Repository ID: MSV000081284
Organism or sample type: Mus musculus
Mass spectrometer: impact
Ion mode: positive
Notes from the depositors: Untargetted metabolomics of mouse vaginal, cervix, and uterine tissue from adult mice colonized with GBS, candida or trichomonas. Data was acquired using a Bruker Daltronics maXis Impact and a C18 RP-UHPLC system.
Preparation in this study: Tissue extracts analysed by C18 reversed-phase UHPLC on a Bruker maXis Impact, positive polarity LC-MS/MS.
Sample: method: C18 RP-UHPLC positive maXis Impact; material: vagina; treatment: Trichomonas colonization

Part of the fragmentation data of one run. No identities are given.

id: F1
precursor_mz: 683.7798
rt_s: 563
ions:
- [283.2615, 12]
- [297.2766, 23]
- [298.2802, 6]
- [311.2929, 48]
- [312.2964, 8]
- [398.3613, 12]
- [683.7803, 100]

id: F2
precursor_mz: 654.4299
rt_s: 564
ions:
- [283.2632, 21]
- [284.2629, 5]
- [311.2919, 9]
- [370.3341, 5]
- [371.3383, 5]
- [651.4061, 5]
- [654.4276, 100]

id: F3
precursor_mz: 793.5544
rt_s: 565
ions:
- [86.0966, 7]
- [146.9814, 28]
- [184.0736, 100]
- [185.0758, 9]
- [599.4993, 6]
- [605.5444, 16]
- [606.5491, 7]
- [621.4735, 7]
- [649.5071, 9]
- [651.5297, 49]
- [652.5320, 19]
- [653.5416, 20]
- [654.5461, 7]
- [655.5569, 6]
- [745.4642, 6]
- [757.5186, 5]
- [782.5569, 9]
- [790.5279, 6]

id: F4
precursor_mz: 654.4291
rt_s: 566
ions:
- [283.2620, 10]
- [284.2643, 7]
- [297.2755, 4]
- [311.2924, 10]
- [312.2945, 4]
- [370.3304, 5]
- [652.4033, 4]
- [654.4296, 100]

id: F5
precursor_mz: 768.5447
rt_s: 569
ions:
- [146.9818, 16]
- [184.0733, 69]
- [203.1798, 5]
- [267.2698, 5]
- [330.2786, 6]
- [341.3015, 26]
- [342.3090, 6]
- [599.4881, 5]
- [627.5272, 100]
- [628.5319, 46]
- [629.5347, 10]
- [707.4902, 8]
- [708.4952, 5]
- [754.5337, 5]
- [756.5484, 5]
- [766.5618, 11]

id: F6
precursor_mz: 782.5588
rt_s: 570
ions:
- [86.0973, 7]
- [146.9819, 56]
- [184.0730, 100]
- [185.0764, 6]
- [575.4983, 9]
- [577.5124, 12]
- [578.5163, 5]
- [597.4799, 15]
- [598.4816, 6]
- [599.4942, 17]
- [600.4979, 8]
- [721.4700, 15]
- [722.4742, 6]
- [723.4852, 21]
- [724.4897, 9]
- [780.5418, 22]
- [782.5580, 37]

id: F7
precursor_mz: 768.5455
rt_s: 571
ions:
- [133.1017, 4]
- [146.9820, 10]
- [184.0733, 39]
- [203.1784, 7]
- [330.2775, 5]
- [341.3029, 26]
- [342.3056, 7]
- [627.5295, 100]
- [628.5310, 50]
- [629.5343, 10]
- [707.4908, 8]
- [766.5637, 6]

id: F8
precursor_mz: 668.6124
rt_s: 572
ions:
- [283.2617, 100]
- [284.2656, 20]
- [311.2927, 88]
- [312.2962, 21]
- [668.6123, 46]

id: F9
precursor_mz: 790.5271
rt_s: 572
ions:
- [120.9666, 4]
- [146.9818, 6]
- [164.0082, 9]
- [184.0730, 100]
- [185.0754, 7]
- [603.5264, 4]
- [605.5455, 5]
- [649.5090, 11]
- [650.5130, 7]
- [651.5256, 8]
- [747.4841, 7]
- [786.5316, 6]
- [787.0331, 17]
- [787.5353, 11]
- [787.5898, 5]
- [788.0400, 5]
- [788.6031, 5]
- [790.5294, 13]

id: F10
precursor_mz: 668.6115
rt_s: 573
ions:
- [283.2616, 99]
- [284.2649, 20]
- [311.2924, 100]
- [312.2956, 25]
- [668.6110, 46]

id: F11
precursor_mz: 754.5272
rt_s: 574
ions:
- [146.9816, 13]
- [184.0726, 100]
- [697.4693, 4]
- [754.5279, 6]

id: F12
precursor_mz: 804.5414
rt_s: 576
ions:
- [86.0961, 11]
- [146.9811, 62]
- [164.9897, 4]
- [184.0728, 100]
- [599.4952, 10]
- [600.4990, 5]
- [601.5146, 6]
- [603.5277, 6]
- [621.4780, 35]
- [622.4807, 16]
- [623.4882, 13]
- [625.5081, 12]
- [745.4664, 23]
- [746.4789, 11]
- [747.4821, 10]
- [749.4995, 11]
- [750.5045, 6]
- [804.5389, 31]

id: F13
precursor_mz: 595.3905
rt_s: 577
ions:
- [255.2319, 8]
- [595.3893, 100]

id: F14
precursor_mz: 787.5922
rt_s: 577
ions:
- [146.9811, 9]
- [164.0079, 6]
- [184.0724, 100]
- [185.0763, 6]
- [649.5076, 7]
- [747.4818, 4]
- [784.5638, 8]

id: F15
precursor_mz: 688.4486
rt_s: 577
ions:
- [184.0728, 46]
- [226.9502, 5]
- [339.2806, 5]
- [686.4385, 5]
- [688.4462, 100]

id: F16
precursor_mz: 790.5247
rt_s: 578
ions:
- [120.9656, 6]
- [146.9815, 8]
- [164.0077, 17]
- [184.0721, 100]
- [185.0760, 8]
- [603.5204, 5]
- [605.5408, 5]
- [627.5238, 7]
- [647.4960, 6]
- [649.5076, 23]
- [650.5101, 9]
- [729.4683, 5]
- [747.4828, 12]
- [786.5306, 11]
- [787.0327, 31]
- [787.5351, 14]
- [788.0350, 8]
- [790.5237, 19]

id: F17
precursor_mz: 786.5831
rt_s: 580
ions:
- [146.9813, 22]
- [184.0725, 100]
- [185.0748, 6]
- [578.5166, 7]
- [599.4902, 5]
- [600.4956, 10]
- [649.5078, 5]
- [723.4813, 4]
- [724.4855, 11]
- [782.5569, 4]
- [783.5581, 21]
- [784.5667, 10]

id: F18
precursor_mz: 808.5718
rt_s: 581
ions:
- [86.0964, 6]
- [146.9812, 36]
- [184.0723, 100]
- [185.0753, 5]
- [601.5114, 5]
- [603.5250, 4]
- [622.4800, 5]
- [623.4890, 13]
- [624.4970, 6]
- [625.5089, 9]
- [627.5261, 4]
- [747.4832, 13]
- [748.4862, 6]
- [749.4973, 8]
- [750.4996, 5]
- [806.5544, 20]
- [808.5707, 16]

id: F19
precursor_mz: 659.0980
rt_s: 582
ions:
- [655.5919, 4]
- [659.0941, 100]

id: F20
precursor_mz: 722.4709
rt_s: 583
ions:
- [107.0831, 6]
- [120.9664, 8]
- [164.0073, 7]
- [184.0719, 41]
- [279.2671, 7]
- [363.2844, 9]
- [364.2524, 7]
- [397.2707, 13]
- [577.5050, 8]
- [578.5129, 40]
- [722.4689, 100]

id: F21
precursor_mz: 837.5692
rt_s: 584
ions:
- [125.0000, 6]
- [146.9802, 13]
- [184.0719, 100]
- [185.0744, 6]
- [207.9972, 8]
- [650.5198, 11]
- [651.5162, 13]
- [653.5399, 9]
- [774.4962, 9]
- [775.5093, 8]
- [776.5789, 7]
- [780.5429, 9]
- [782.5630, 6]
- [833.5778, 6]
- [834.5837, 19]
- [835.5897, 8]
- [835.6423, 7]
- [837.5651, 77]

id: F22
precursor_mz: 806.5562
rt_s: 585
ions:
- [86.0964, 7]
- [146.9815, 76]
- [164.9901, 7]
- [184.0720, 100]
- [601.5111, 13]
- [603.5226, 7]
- [621.4787, 13]
- [622.4806, 7]
- [623.4925, 30]
- [624.4969, 14]
- [625.5092, 14]
- [745.4682, 9]
- [746.4683, 6]
- [747.4818, 30]
- [748.4890, 12]
- [749.4992, 18]
- [804.5387, 14]
- [806.5555, 48]

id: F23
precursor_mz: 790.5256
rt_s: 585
ions:
- [120.9654, 7]
- [146.9810, 11]
- [164.0077, 22]
- [184.0720, 100]
- [185.0752, 8]
- [603.5272, 4]
- [605.5414, 5]
- [627.5269, 10]
- [649.5096, 21]
- [650.5118, 13]
- [729.4728, 10]
- [730.4757, 7]
- [747.4841, 14]
- [748.4869, 7]
- [788.5433, 8]
- [790.5254, 19]

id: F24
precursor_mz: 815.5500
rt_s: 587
ions:
- [146.9828, 8]
- [167.9788, 4]
- [184.0721, 74]
- [185.0765, 9]
- [207.9968, 5]
- [627.5306, 6]
- [628.5310, 4]
- [629.5393, 5]
- [755.4883, 8]
- [756.4966, 3]
- [780.5381, 4]
- [812.5059, 31]
- [812.5903, 5]
- [813.5072, 17]
- [815.5496, 100]

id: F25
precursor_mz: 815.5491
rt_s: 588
ions:
- [146.9812, 6]
- [184.0725, 64]
- [185.0757, 9]
- [207.9979, 3]
- [341.2997, 3]
- [627.5278, 6]
- [628.5366, 3]
- [755.4799, 6]
- [812.5010, 24]
- [813.5059, 16]
- [815.5493, 100]

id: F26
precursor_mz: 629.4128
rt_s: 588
ions:
- [158.9634, 7]
- [218.9185, 7]
- [226.9530, 6]
- [571.3732, 7]
- [629.4121, 100]

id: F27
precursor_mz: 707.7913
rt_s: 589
ions:
- [184.0722, 70]
- [185.0741, 9]
- [311.2923, 12]
- [528.4716, 8]
- [652.4523, 5]
- [705.4398, 6]
- [705.5102, 5]
- [705.5634, 9]
- [707.7949, 100]

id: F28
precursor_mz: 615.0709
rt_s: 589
ions:
- [282.2733, 4]
- [310.3041, 4]
- [612.4179, 4]
- [613.3349, 4]
- [615.0717, 100]

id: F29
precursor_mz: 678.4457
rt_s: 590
ions:
- [184.0731, 8]
- [297.2787, 12]
- [311.2926, 22]
- [675.4259, 8]
- [675.5129, 5]
- [675.6693, 7]
- [675.9395, 6]
- [678.4415, 100]

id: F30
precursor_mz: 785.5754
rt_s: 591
ions:
- [86.0968, 4]
- [146.9810, 30]
- [184.0723, 100]
- [185.0753, 6]
- [577.5089, 8]
- [599.4914, 14]
- [600.4940, 6]
- [723.4800, 15]
- [724.4846, 7]
- [782.5536, 24]
- [783.5558, 12]
